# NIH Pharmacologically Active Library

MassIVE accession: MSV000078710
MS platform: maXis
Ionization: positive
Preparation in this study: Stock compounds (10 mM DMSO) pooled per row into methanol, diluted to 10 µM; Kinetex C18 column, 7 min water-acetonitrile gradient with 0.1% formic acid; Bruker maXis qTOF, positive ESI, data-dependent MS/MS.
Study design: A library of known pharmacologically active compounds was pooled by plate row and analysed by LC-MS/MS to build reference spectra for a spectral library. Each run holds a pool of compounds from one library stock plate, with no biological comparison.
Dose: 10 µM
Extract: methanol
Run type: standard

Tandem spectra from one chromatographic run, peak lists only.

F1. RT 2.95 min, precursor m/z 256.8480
x = np.array([57.0053, 86.1115, 95.0881, 99.0417, 102.0896, 102.1117, 102.9056, 103.1198, 121.1006, 123.1162, 124.1133, 124.9751, 126.0531, 127.0126, 128.1066, 138.9657, 143.0902, 145.0485, 152.0595, 168.9275, 182.0826, 184.1664, 185.0489, 198.0434, 202.1075, 203.1194, 212.1538, 228.1214])
y = np.array([14, 12, 30, 10, 100, 12, 13, 12, 11, 23, 10, 13, 12, 10, 12, 13, 12, 65, 12, 11, 12, 16, 14, 13, 75, 14, 12, 11])

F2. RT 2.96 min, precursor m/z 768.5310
x = np.array([74.0236, 102.0927, 119.0462, 184.1691, 202.1068, 284.1811, 284.8727, 302.2008, 324.2052, 350.2123, 385.2686, 386.9331, 428.8575, 467.3448, 468.3393, 480.9007, 513.7824, 585.3619, 586.3784, 586.7448, 606.6976, 635.4248, 638.8361, 647.5687, 653.7269, 661.2239, 708.4802, 761.6239])
y = np.array([43, 100, 55, 45, 44, 27, 30, 34, 39, 37, 57, 18, 17, 41, 26, 34, 19, 25, 37, 14, 32, 35, 25, 44, 31, 40, 33, 26])

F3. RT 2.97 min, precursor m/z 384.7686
x = np.array([95.0849, 102.0899, 121.1029, 123.1154, 145.0468, 146.0481, 161.0513, 162.0480, 184.1674, 187.0689, 194.1139, 199.0560, 202.1088, 203.1088, 228.1275, 230.0012, 247.9169, 268.8718, 269.1721, 291.1758, 302.2146, 318.9018, 318.9444, 329.2059])
y = np.array([20, 100, 19, 30, 35, 19, 9, 22, 28, 23, 20, 17, 24, 25, 26, 25, 16, 18, 11, 19, 23, 17, 19, 22])

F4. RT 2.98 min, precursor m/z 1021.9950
x = np.array([269.1232, 390.2486, 401.4471, 460.4818, 475.7470, 564.8104, 569.9258, 596.6797, 603.3884, 643.2104, 676.4603, 694.5740, 695.7128, 766.7632, 782.5621, 877.8412, 943.9931, 945.0022, 946.0181, 983.9543, 1018.7065])
y = np.array([33, 50, 17, 5, 39, 30, 33, 23, 24, 28, 44, 20, 12, 38, 34, 30, 100, 25, 35, 22, 35])

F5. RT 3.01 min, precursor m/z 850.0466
x = np.array([173.9886, 276.9569, 283.1521, 466.7901, 488.8951, 497.0172, 501.0054, 556.7413, 558.1652, 563.9672, 566.8177, 566.9314, 616.3298, 636.0072, 652.7556, 675.9671, 709.6889, 719.6174, 727.8472, 757.1431, 768.5940, 807.9812, 808.0147, 808.0952, 808.3328, 808.9891, 810.0143, 850.0585])
y = np.array([22, 25, 27, 23, 26, 25, 22, 28, 26, 37, 29, 23, 33, 23, 22, 44, 19, 25, 24, 26, 30, 58, 100, 29, 22, 48, 17, 19])

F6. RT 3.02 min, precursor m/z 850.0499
x = np.array([169.1551, 301.9584, 322.8268, 354.8086, 396.8897, 415.8747, 419.8701, 449.7686, 452.7748, 455.9780, 494.9380, 516.9406, 548.3616, 557.8404, 563.9683, 609.7112, 655.9874, 675.9966, 696.0010, 718.6989, 741.2515, 746.1093, 753.7783, 769.4877, 808.0010, 808.9605, 809.0368, 809.5947])
y = np.array([33, 39, 46, 25, 31, 25, 36, 39, 25, 28, 28, 37, 38, 36, 66, 26, 34, 25, 33, 29, 27, 44, 26, 52, 100, 43, 37, 39])

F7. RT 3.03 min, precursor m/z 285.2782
x = np.array([91.0546, 99.0398, 102.0911, 121.0612, 123.1184, 123.9448, 126.0521, 126.0888, 145.0499, 146.0576, 146.1106, 148.9608, 154.0861, 162.0758, 183.1235, 184.1160, 197.0531, 197.1732, 202.1096, 205.7553, 208.0887, 225.8783, 228.1213, 234.9566, 252.2097, 266.1956, 275.0488])
y = np.array([12, 22, 30, 17, 30, 29, 24, 24, 100, 22, 31, 21, 25, 16, 34, 21, 31, 31, 62, 10, 10, 31, 16, 24, 24, 20, 13])

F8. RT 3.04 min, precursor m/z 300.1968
x = np.array([89.9488, 93.0502, 100.0525, 102.0901, 106.0999, 115.0382, 116.0488, 116.1061, 121.1334, 123.1144, 126.0555, 143.0901, 144.1014, 145.0484, 159.0704, 162.0739, 162.1138, 163.0858, 168.9299, 169.1007, 170.0831, 176.9836, 187.0605, 202.1067, 216.1262, 216.9963, 242.1405, 246.1614])
y = np.array([30, 20, 29, 24, 21, 21, 21, 63, 23, 45, 18, 20, 21, 57, 23, 28, 23, 26, 24, 25, 21, 27, 25, 100, 46, 26, 19, 20])

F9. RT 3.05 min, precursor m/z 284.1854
x = np.array([77.8846, 99.0440, 101.0200, 102.0859, 103.0510, 110.9054, 121.0984, 123.1155, 126.0543, 128.1140, 130.0633, 143.0901, 144.0703, 145.0506, 146.0456, 166.0758, 172.1059, 176.0872, 192.8706, 198.9294, 202.1066, 203.1096, 220.0798, 228.1342, 244.9328, 245.1540, 252.1338, 267.1153])
y = np.array([11, 18, 16, 13, 12, 19, 12, 45, 14, 14, 13, 16, 16, 81, 12, 13, 13, 10, 11, 10, 100, 24, 15, 11, 11, 17, 11, 13])

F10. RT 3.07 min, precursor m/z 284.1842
x = np.array([85.9564, 94.0667, 99.0461, 101.0215, 102.0930, 108.0793, 113.0537, 117.8914, 123.0755, 123.1167, 128.1041, 136.0785, 141.1469, 143.0905, 145.0491, 146.0576, 166.9311, 169.1318, 177.9116, 178.8287, 202.1061, 203.1064, 227.1453, 228.1157, 234.9536, 245.1447, 260.9095, 284.1815])
y = np.array([9, 7, 8, 7, 26, 8, 9, 8, 8, 16, 9, 8, 10, 11, 47, 12, 10, 9, 8, 7, 100, 8, 10, 9, 11, 8, 8, 7])

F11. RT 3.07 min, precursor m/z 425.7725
x = np.array([95.0848, 96.0870, 102.0917, 109.1060, 123.1166, 141.0759, 145.0472, 184.1294, 202.1068, 203.1099, 218.0531, 227.1453, 239.0810, 241.0577, 245.1505, 279.0441, 280.8724, 284.1819, 286.1876, 298.6851, 313.1907, 314.8625, 323.2274, 324.2228, 328.2277, 329.2345, 367.2602, 394.2059])
y = np.array([22, 14, 20, 14, 33, 14, 42, 40, 100, 31, 14, 16, 21, 20, 14, 14, 16, 22, 15, 16, 19, 17, 17, 16, 15, 16, 29, 16])

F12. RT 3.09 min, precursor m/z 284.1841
x = np.array([47.9915, 76.9041, 94.0648, 95.0887, 99.0437, 100.0466, 101.0225, 102.0272, 102.0913, 106.0651, 108.0773, 139.1159, 143.0949, 145.0496, 146.1563, 174.9007, 198.1358, 200.9474, 202.1035, 202.1369, 216.9427, 218.9564, 228.1213, 229.1235, 234.9505, 239.9312, 245.1585, 255.1420])
y = np.array([24, 24, 24, 36, 21, 10, 16, 18, 23, 19, 19, 21, 25, 100, 9, 16, 17, 22, 57, 14, 41, 22, 20, 14, 22, 8, 15, 21])

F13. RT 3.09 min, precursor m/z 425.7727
x = np.array([98.0065, 99.0413, 102.0938, 123.1176, 126.0578, 143.0806, 145.0467, 156.9454, 157.8293, 162.0708, 175.0192, 184.1341, 185.1328, 202.1060, 203.1116, 227.1425, 232.0794, 233.0902, 246.1430, 247.1464, 268.2030, 285.1768, 294.1687, 309.2126, 313.2163, 324.2122, 367.2595, 368.2885])
y = np.array([22, 30, 27, 74, 26, 26, 48, 28, 32, 32, 22, 55, 31, 100, 37, 27, 28, 34, 27, 27, 27, 31, 24, 24, 24, 23, 30, 24])

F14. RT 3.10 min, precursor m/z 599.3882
x = np.array([102.0904, 103.0874, 123.1146, 145.0491, 150.0170, 159.0670, 166.1528, 176.8275, 184.1660, 185.1735, 202.1059, 216.1231, 229.1114, 242.1406, 256.1604, 266.9691, 290.8972, 298.1872, 298.2097, 324.2133, 328.9963, 341.4036, 385.2705, 387.2620, 416.2325, 479.8014, 515.1186, 565.7422])
y = np.array([100, 18, 33, 12, 17, 11, 17, 15, 18, 22, 33, 58, 12, 18, 17, 13, 9, 35, 23, 18, 18, 8, 26, 18, 13, 8, 5, 6])

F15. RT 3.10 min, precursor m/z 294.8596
x = np.array([95.0836, 99.0430, 100.0525, 102.0898, 102.9521, 115.0364, 123.1203, 126.0543, 134.9363, 140.1471, 143.0905, 145.0496, 146.0528, 159.0695, 176.1084, 184.1333, 202.1073, 210.1120, 216.1193, 218.2236, 218.9328, 223.0246, 227.1410, 228.1251, 234.9384, 245.1511, 256.0330, 266.1567])
y = np.array([43, 22, 27, 55, 27, 53, 30, 22, 27, 24, 50, 84, 34, 26, 25, 25, 100, 25, 65, 26, 24, 23, 24, 27, 26, 26, 24, 25])

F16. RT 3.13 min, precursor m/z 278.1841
x = np.array([73.0338, 90.0434, 99.0458, 101.0268, 123.1135, 124.1245, 125.1043, 128.1120, 134.8971, 140.1427, 145.0505, 158.8388, 159.1123, 159.1349, 180.9217, 183.9083, 196.0293, 198.0464, 198.9185, 199.0785, 199.9473, 201.1846, 202.1079, 211.9482, 227.8421, 228.1185, 261.1413, 263.8209])
y = np.array([17, 22, 23, 28, 28, 29, 7, 27, 18, 33, 25, 19, 15, 13, 34, 25, 35, 31, 23, 28, 19, 8, 100, 26, 32, 26, 32, 21])

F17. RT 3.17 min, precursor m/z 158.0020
x = np.array([91.0547, 101.9509, 115.0528, 116.0489, 116.9361, 118.0701, 142.0651, 143.0727, 144.0632, 156.0828])
y = np.array([27, 33, 41, 38, 34, 33, 100, 42, 34, 39])

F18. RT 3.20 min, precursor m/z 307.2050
x = np.array([89.0826, 95.0869, 98.0578, 99.0180, 99.0440, 100.0426, 101.0283, 102.0891, 110.0964, 115.0376, 116.1056, 117.1057, 121.0634, 123.1165, 124.1205, 128.1064, 142.1220, 145.0456, 146.0504, 156.1144, 159.0621, 162.0733, 169.0464, 170.0831, 200.1390, 202.1092, 203.1055, 216.1225])
y = np.array([9, 13, 11, 9, 36, 9, 11, 33, 11, 28, 100, 14, 8, 33, 16, 14, 10, 30, 15, 11, 28, 10, 8, 9, 9, 44, 13, 41])

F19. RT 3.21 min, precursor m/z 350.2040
x = np.array([95.0732, 102.0911, 115.0355, 115.0604, 123.1175, 126.0566, 143.0934, 145.0465, 156.0988, 157.9969, 159.0645, 162.0784, 169.0930, 176.0939, 184.1376, 187.1477, 193.1416, 202.1055, 203.1150, 216.1248, 228.1235, 235.8942, 246.1461, 284.6880, 286.1810, 328.2278, 337.2130, 341.2711])
y = np.array([27, 41, 29, 22, 38, 22, 82, 48, 24, 25, 38, 22, 26, 24, 25, 24, 25, 100, 23, 53, 44, 22, 23, 22, 23, 24, 25, 29])

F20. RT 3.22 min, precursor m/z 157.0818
x = np.array([106.9587, 115.0518, 134.9432, 142.0730, 143.0687])
y = np.array([100, 84, 79, 88, 74])

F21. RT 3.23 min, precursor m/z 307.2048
x = np.array([99.0436, 101.0245, 102.0917, 103.0935, 115.0386, 116.0317, 116.1062, 123.1141, 127.0440, 128.1073, 142.1214, 143.0973, 144.0680, 145.0490, 146.1154, 169.0956, 184.0998, 188.9519, 200.1413, 201.7721, 202.1070, 202.8507, 203.1102, 216.1217, 224.0215, 228.1249, 232.8533, 254.1416])
y = np.array([26, 17, 12, 9, 9, 9, 41, 39, 10, 10, 9, 12, 9, 44, 9, 10, 9, 9, 11, 9, 100, 11, 16, 18, 9, 10, 9, 10])

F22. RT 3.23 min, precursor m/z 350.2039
x = np.array([79.9943, 95.0810, 99.0433, 101.0145, 102.0905, 103.0309, 109.0374, 111.0229, 115.0348, 123.1172, 123.1506, 126.1549, 128.1057, 128.9897, 132.9300, 140.1437, 143.0950, 145.0487, 146.0529, 162.0353, 176.1427, 184.0971, 202.1062, 216.1226, 217.1342, 233.9845, 258.9745, 302.1971])
y = np.array([23, 18, 20, 21, 23, 20, 25, 19, 19, 55, 18, 24, 32, 27, 21, 19, 32, 56, 23, 27, 18, 21, 100, 62, 25, 23, 18, 19])

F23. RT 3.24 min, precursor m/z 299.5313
x = np.array([95.0829, 96.0402, 99.0454, 100.0486, 101.0216, 102.0922, 115.0390, 116.1070, 123.1142, 124.1244, 126.9408, 134.1421, 143.0898, 143.9199, 144.0943, 144.9485, 145.0482, 156.1013, 159.0596, 201.9757, 202.1056, 203.1062, 216.1206, 217.1137, 227.1394, 228.1144, 231.0436, 245.1355])
y = np.array([17, 24, 36, 15, 19, 19, 19, 100, 36, 22, 19, 14, 20, 15, 20, 16, 73, 17, 17, 12, 70, 31, 41, 15, 31, 17, 15, 17])

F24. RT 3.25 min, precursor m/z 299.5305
x = np.array([79.9570, 81.9303, 101.0245, 105.0672, 113.9912, 116.1070, 117.1071, 123.1172, 124.1206, 126.0522, 133.1000, 142.1277, 143.0946, 144.0681, 145.0496, 145.9039, 146.0506, 146.9708, 159.0626, 198.1836, 202.1095, 203.1122, 216.1259, 228.1245, 230.1552, 241.1353, 241.1754, 245.1574])
y = np.array([17, 17, 15, 17, 11, 100, 16, 39, 33, 17, 13, 11, 17, 14, 61, 13, 13, 14, 18, 10, 75, 15, 36, 16, 16, 12, 16, 15])

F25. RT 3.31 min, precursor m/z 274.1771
x = np.array([52.0061, 102.0916, 113.0200, 116.0489, 116.9232, 128.0623, 154.0639, 158.0946, 160.1181, 160.9073, 180.9216, 184.1108, 185.0760, 185.1201, 187.1369, 196.0988, 198.1227, 199.8036, 208.9395, 215.1153, 216.9466, 217.9445, 226.1177, 235.9554, 256.1700, 261.1154, 272.2011, 274.1783])
y = np.array([8, 19, 25, 15, 14, 16, 18, 16, 17, 20, 18, 28, 18, 32, 17, 12, 20, 9, 13, 23, 21, 28, 9, 19, 24, 22, 18, 100])

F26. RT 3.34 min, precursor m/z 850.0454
x = np.array([137.9914, 216.9641, 245.9432, 319.9332, 416.7763, 451.9571, 471.9557, 520.9170, 523.8922, 543.9568, 563.9542, 566.0879, 568.9565, 590.7241, 597.8030, 602.8455, 627.7268, 643.8109, 675.9838, 676.9984, 694.0020, 700.9984, 705.7545, 786.5701, 808.0014, 809.0128, 809.9913, 846.9109])
y = np.array([16, 13, 23, 11, 14, 14, 16, 15, 11, 13, 14, 9, 18, 17, 14, 16, 9, 13, 11, 11, 15, 14, 13, 12, 100, 13, 12, 11])

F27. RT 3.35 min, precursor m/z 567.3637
x = np.array([102.0855, 123.1127, 124.1177, 126.0275, 152.9492, 162.0774, 166.1606, 167.1616, 202.1065, 204.1198, 224.1407, 245.1494, 251.9253, 255.1929, 265.1413, 268.7020, 284.1882, 285.1779, 286.1641, 382.6579, 391.1336, 444.2519, 445.2299, 446.8651, 485.2846, 486.2737, 498.8735, 567.3603])
y = np.array([54, 59, 62, 65, 49, 80, 76, 66, 61, 62, 55, 56, 69, 49, 48, 59, 65, 100, 61, 69, 66, 49, 54, 66, 86, 87, 72, 99])

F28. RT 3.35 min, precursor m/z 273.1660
x = np.array([154.0639, 155.0933, 167.0829, 169.0830, 170.0935, 171.1067, 172.1086, 182.0961, 183.1012, 184.1077, 185.1184, 187.1287, 196.1126, 196.9749, 197.8670, 198.1258, 199.1263, 210.1318, 211.0998, 212.0958, 212.1352, 214.1530, 215.0953, 226.1568, 227.1639, 234.9437, 271.1827, 273.1686])
y = np.array([17, 20, 21, 19, 38, 18, 17, 21, 22, 32, 67, 17, 55, 24, 18, 100, 17, 18, 23, 20, 19, 22, 26, 33, 20, 21, 33, 22])

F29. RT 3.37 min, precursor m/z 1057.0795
x = np.array([115.1459, 171.0998, 242.0758, 348.9213, 396.9616, 513.1244, 581.8812, 669.7941, 682.0577, 693.0015, 743.2695, 836.7480, 848.3777, 866.5616, 922.0222, 943.9936, 944.6110, 945.0016, 996.8454, 1052.7509])
y = np.array([25, 17, 21, 17, 19, 17, 28, 22, 7, 14, 15, 26, 19, 15, 19, 100, 18, 17, 3, 13])

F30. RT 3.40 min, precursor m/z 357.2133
x = np.array([80.1101, 96.0909, 99.0462, 102.0876, 104.0740, 111.9518, 115.0372, 121.1051, 123.1157, 124.0379, 138.9377, 140.1414, 144.0818, 144.1063, 159.0680, 166.1581, 184.0972, 202.1047, 203.1117, 206.9305, 208.1089, 216.0534, 216.1221, 217.1284, 245.1493, 254.0370, 277.1690, 341.2420])
y = np.array([22, 18, 17, 20, 19, 23, 35, 25, 22, 18, 18, 24, 39, 27, 100, 20, 17, 60, 18, 24, 20, 20, 18, 22, 19, 23, 17, 20])

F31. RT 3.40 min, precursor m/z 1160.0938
x = np.array([76.0877, 181.0395, 239.0258, 239.0895, 239.1982, 239.3028, 240.0899, 241.0655, 241.1445, 285.0677, 298.1902, 308.2197, 311.0284, 385.2946, 450.3010, 485.2931, 516.0273, 565.8325, 612.4177, 668.0024, 680.7586, 755.6871, 832.2457, 843.6824, 903.9920, 907.7300, 928.6940, 1027.3899])
y = np.array([13, 14, 5, 100, 9, 4, 21, 19, 5, 9, 8, 9, 7, 10, 7, 13, 5, 9, 5, 11, 6, 4, 13, 12, 6, 9, 6, 5])

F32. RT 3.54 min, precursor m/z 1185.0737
x = np.array([107.9635, 116.9985, 144.1612, 217.1754, 225.1043, 241.1939, 242.0602, 259.1477, 264.0742, 264.1475, 264.8887, 265.0784, 266.0789, 267.1156, 395.2027, 617.2097, 678.2111, 716.8544, 792.7396, 808.9724, 815.5753, 843.6939, 868.0618, 913.5862, 935.9624, 943.9879, 1030.8121, 1096.5947])
y = np.array([13, 6, 18, 7, 14, 19, 10, 6, 100, 5, 4, 33, 6, 16, 14, 10, 6, 7, 6, 13, 7, 7, 16, 9, 10, 24, 5, 8])

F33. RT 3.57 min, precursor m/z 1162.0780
x = np.array([156.0440, 159.0619, 181.0563, 185.0353, 200.8965, 240.0976, 241.0634, 242.0906, 243.0920, 244.0956, 367.2540, 432.3473, 505.6758, 575.1067, 582.3558, 604.1654, 673.7189, 685.0334, 685.1740, 688.7579, 784.0488, 844.1962, 922.0042, 923.0548, 943.9772, 945.9683, 974.0267, 1037.5383])
y = np.array([11, 16, 16, 11, 12, 10, 61, 100, 33, 9, 12, 9, 12, 11, 9, 10, 13, 10, 9, 12, 9, 9, 19, 12, 13, 12, 11, 13])

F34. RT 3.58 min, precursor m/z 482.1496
x = np.array([124.0489, 164.1093, 168.1006, 180.0044, 191.9733, 239.0892, 241.0680, 242.0900, 264.0763, 265.0765, 266.8943, 268.1541, 268.1867, 297.1049, 298.0559, 352.8730, 357.8669, 370.0054, 375.2074, 375.9634, 396.4260])
y = np.array([22, 24, 17, 25, 15, 35, 19, 18, 100, 19, 5, 19, 6, 13, 17, 18, 11, 7, 8, 20, 22])

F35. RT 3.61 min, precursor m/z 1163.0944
x = np.array([159.0620, 203.9095, 217.1254, 235.0910, 239.0565, 239.0907, 241.0631, 242.0899, 243.0896, 247.1339, 265.0701, 565.9412, 568.3870, 569.4362, 605.7665, 651.4288, 691.7336, 774.9968, 789.9678, 872.6768, 897.9278, 918.9418, 921.9901, 922.0667, 922.9783, 946.0239, 981.2711, 1024.1129])
y = np.array([13, 11, 12, 10, 12, 12, 13, 100, 18, 9, 13, 10, 9, 12, 11, 9, 15, 10, 9, 9, 10, 15, 32, 14, 10, 12, 10, 11])

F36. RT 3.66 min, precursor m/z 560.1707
x = np.array([196.8128, 230.9618, 242.0847, 245.1509, 247.1619, 256.8711, 262.0874, 264.0720, 265.0778, 280.0490, 296.9950, 305.0060, 319.0842, 319.2925, 320.0903, 320.2215, 321.0857, 321.2302, 322.0691, 332.0610, 337.0959, 338.9366, 341.9921, 354.0553, 355.0185, 385.2747, 390.9642, 442.4706])
y = np.array([18, 29, 20, 21, 22, 13, 20, 100, 58, 30, 14, 15, 83, 9, 47, 10, 22, 17, 20, 23, 20, 18, 15, 21, 20, 14, 12, 9])

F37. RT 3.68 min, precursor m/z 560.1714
x = np.array([86.1115, 127.9677, 158.9616, 161.0033, 221.9559, 242.0898, 264.0722, 265.0795, 265.3002, 266.0820, 267.1610, 282.0779, 290.0492, 298.0498, 300.0868, 316.0716, 319.0826, 320.0915, 322.0692, 346.0568, 350.8868, 362.8505, 430.8423, 430.9622, 432.9187, 462.1102, 543.9662])
y = np.array([5, 7, 6, 6, 7, 7, 100, 24, 2, 8, 9, 5, 7, 8, 6, 8, 44, 14, 7, 4, 8, 6, 5, 13, 4, 9, 9])

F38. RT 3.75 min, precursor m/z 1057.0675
x = np.array([85.8771, 124.8995, 136.0767, 140.0684, 161.0235, 162.0278, 307.1199, 427.8525, 462.9836, 605.6589, 645.3321, 653.7780, 661.6951, 679.7513, 689.7094, 766.6749, 790.8689, 811.2950, 823.8664, 837.2485, 875.3661, 885.0384, 890.6190, 943.9938, 944.0581, 945.0877, 953.6058, 954.2144])
y = np.array([35, 44, 100, 45, 37, 27, 29, 29, 30, 29, 36, 25, 27, 25, 44, 27, 38, 30, 32, 39, 31, 24, 26, 50, 27, 27, 27, 23])

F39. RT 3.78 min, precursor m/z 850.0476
x = np.array([126.8468, 185.1168, 237.9563, 249.9110, 297.9704, 336.0667, 411.9473, 451.9494, 456.8672, 478.1205, 498.7673, 503.9279, 563.9595, 585.9741, 592.8647, 609.1076, 635.9623, 652.9237, 662.4739, 675.9700, 695.9966, 720.0450, 774.6373, 801.9965, 805.5063, 807.9974, 809.0319, 821.5720])
y = np.array([26, 19, 25, 20, 36, 20, 27, 27, 29, 21, 20, 28, 19, 19, 24, 25, 25, 21, 21, 25, 24, 19, 19, 26, 21, 100, 36, 24])

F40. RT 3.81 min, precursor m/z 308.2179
x = np.array([48.0370, 97.9869, 99.0973, 103.0528, 105.0693, 116.1025, 117.0653, 128.0984, 132.0732, 133.1068, 134.9664, 136.0739, 151.1014, 155.0562, 158.9014, 175.1114, 176.1084, 191.8714, 194.0999, 195.0717, 195.0995, 210.1250, 211.1342, 231.1223, 236.1488, 237.1462, 238.1586, 257.1393])
y = np.array([18, 29, 22, 21, 23, 18, 20, 20, 15, 22, 18, 17, 22, 14, 20, 29, 21, 20, 17, 15, 18, 100, 29, 16, 22, 22, 19, 16])

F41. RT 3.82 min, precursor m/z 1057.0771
x = np.array([136.0730, 137.0764, 141.0760, 214.0831, 266.1763, 410.8369, 471.8478, 495.7799, 524.8403, 560.7731, 575.9283, 591.7599, 604.7383, 616.9772, 638.0366, 695.1877, 725.0789, 730.6151, 742.7645, 750.7271, 758.7101, 790.9528, 816.8488, 841.8447, 934.4709, 943.9932, 944.9677, 996.9264])
y = np.array([86, 26, 29, 21, 28, 28, 21, 20, 17, 17, 24, 22, 24, 23, 19, 26, 20, 22, 17, 29, 20, 22, 20, 22, 23, 100, 23, 28])

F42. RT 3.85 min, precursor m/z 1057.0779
x = np.array([136.0744, 138.0874, 175.9553, 218.9713, 223.0813, 278.0213, 302.1420, 323.1455, 462.9367, 488.8380, 542.2503, 571.9042, 701.1044, 729.8564, 740.0497, 749.0869, 766.8130, 769.2179, 798.9667, 856.6530, 866.6083, 871.8132, 914.5492, 942.6177, 943.9845, 944.0848, 944.9932, 1012.0220])
y = np.array([76, 34, 23, 29, 31, 40, 32, 33, 23, 39, 23, 27, 24, 31, 41, 36, 22, 30, 35, 30, 30, 23, 29, 25, 100, 26, 48, 28])

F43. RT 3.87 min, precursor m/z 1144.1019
x = np.array([136.0693, 215.0715, 218.1208, 223.0967, 224.0940, 255.9471, 258.1074, 259.0643, 413.2691, 518.5396, 525.8668, 583.9183, 623.2968, 666.6758, 683.8623, 723.8844, 734.7042, 828.1854, 833.2967, 837.7496, 856.7576, 887.8354, 891.8015, 892.1641, 939.8757, 943.9670, 945.0633, 1003.6747])
y = np.array([17, 15, 13, 100, 48, 20, 24, 22, 24, 19, 15, 12, 12, 24, 13, 13, 17, 14, 17, 12, 18, 14, 13, 14, 12, 34, 14, 12])

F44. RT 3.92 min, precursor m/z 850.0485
x = np.array([223.0900, 226.9504, 287.9885, 326.8949, 329.9789, 405.2923, 418.6841, 431.9414, 488.7759, 501.0050, 507.2346, 543.9706, 572.6750, 602.8306, 604.7625, 611.0930, 655.9626, 675.9914, 697.7664, 796.9925, 806.6524, 807.6752, 807.9972, 808.0049, 809.0145, 809.1359, 809.9911, 850.0530])
y = np.array([32, 41, 28, 34, 48, 27, 27, 37, 35, 31, 26, 34, 34, 31, 34, 30, 30, 57, 39, 34, 41, 36, 34, 100, 53, 38, 27, 27])

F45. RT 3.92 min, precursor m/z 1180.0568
x = np.array([176.2219, 214.0452, 258.9969, 259.0591, 260.0640, 261.0670, 261.7492, 262.1100, 264.0728, 269.9922, 393.2067, 508.8586, 530.8853, 617.5950, 625.0815, 658.8664, 767.1484, 799.6412, 805.4036, 832.1360, 847.6812, 943.9753, 944.9887, 950.0866, 960.9641, 1063.9449, 1071.7106, 1107.6019])
y = np.array([12, 11, 12, 100, 30, 13, 12, 14, 9, 10, 9, 10, 13, 12, 11, 15, 11, 11, 9, 12, 14, 26, 14, 8, 10, 10, 10, 16])

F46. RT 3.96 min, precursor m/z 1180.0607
x = np.array([139.0995, 159.9670, 185.0110, 222.1042, 223.0901, 237.9069, 259.0565, 259.1284, 261.0704, 261.1347, 264.0730, 561.6218, 570.3248, 617.8822, 676.0253, 686.6600, 750.8688, 760.6411, 814.5067, 862.4820, 881.6900, 916.7289, 934.1484, 943.9606, 943.9980, 944.0843, 968.7048, 988.5606])
y = np.array([22, 17, 32, 25, 25, 22, 100, 19, 18, 18, 18, 24, 17, 22, 18, 19, 19, 19, 19, 23, 20, 18, 17, 83, 56, 17, 18, 21])

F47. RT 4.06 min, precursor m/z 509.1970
x = np.array([112.1119, 166.0939, 181.9592, 208.0084, 227.0555, 234.0576, 246.1150, 258.9266, 259.0566, 259.1263, 260.0562, 260.0886, 261.9749, 263.1650, 268.9273, 272.9306, 274.8873, 275.1480, 283.0751, 309.1358, 335.0967, 341.1353, 352.0885, 365.8101, 376.8441, 408.0862, 414.8365, 481.1715])
y = np.array([13, 12, 8, 17, 7, 13, 5, 10, 100, 14, 42, 16, 7, 10, 7, 12, 9, 13, 9, 11, 11, 12, 18, 15, 10, 10, 11, 13])

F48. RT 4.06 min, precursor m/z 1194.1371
x = np.array([226.9536, 259.0708, 272.1223, 273.9344, 276.0567, 574.7635, 680.0940, 684.9193, 720.9796, 730.1795, 756.8803, 772.7546, 791.8824, 794.6854, 809.6292, 823.7808, 827.8360, 851.6385, 854.6907, 875.0188, 879.0800, 943.9930, 944.9984, 946.0303, 948.5481, 1002.4015, 1093.8743, 1146.6517])
y = np.array([16, 17, 14, 12, 19, 17, 21, 14, 15, 27, 18, 14, 14, 13, 16, 16, 12, 16, 12, 16, 19, 100, 48, 17, 14, 13, 14, 15])

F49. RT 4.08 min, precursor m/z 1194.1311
x = np.array([355.8259, 441.3041, 569.2517, 570.9911, 638.7312, 658.8011, 686.7338, 700.6674, 717.2494, 751.8408, 752.7306, 775.8679, 805.6874, 826.8349, 831.8560, 854.1096, 857.0671, 894.8303, 930.5092, 943.9923, 944.0002, 944.9962, 947.4397, 948.9229, 982.8254, 998.3986, 1038.1558, 1154.0176])
y = np.array([15, 11, 12, 22, 12, 18, 16, 11, 13, 16, 13, 15, 21, 15, 15, 22, 13, 14, 12, 48, 100, 23, 12, 16, 12, 16, 12, 13])

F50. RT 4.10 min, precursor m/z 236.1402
x = np.array([124.1116, 130.0635, 131.0779, 134.9387, 136.0520, 138.0509, 141.1423, 142.1233, 170.0470, 180.9110, 190.1605, 201.0407, 216.9438, 219.8676])
y = np.array([20, 15, 15, 16, 57, 14, 12, 100, 16, 20, 17, 12, 13, 12])

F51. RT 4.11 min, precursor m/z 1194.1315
x = np.array([107.9594, 133.9855, 251.0418, 604.7240, 651.9984, 688.8162, 691.8231, 703.7367, 710.1453, 792.6615, 795.6903, 806.8625, 819.7131, 826.1765, 851.1162, 894.9549, 920.9890, 924.9012, 943.9870, 944.9352, 944.9990, 948.4811, 950.8179, 958.7392, 975.0905, 1045.5111, 1052.6088, 1072.2397])
y = np.array([15, 16, 20, 11, 22, 10, 10, 14, 14, 14, 15, 16, 12, 13, 12, 18, 15, 14, 100, 11, 21, 11, 22, 11, 10, 14, 16, 10])
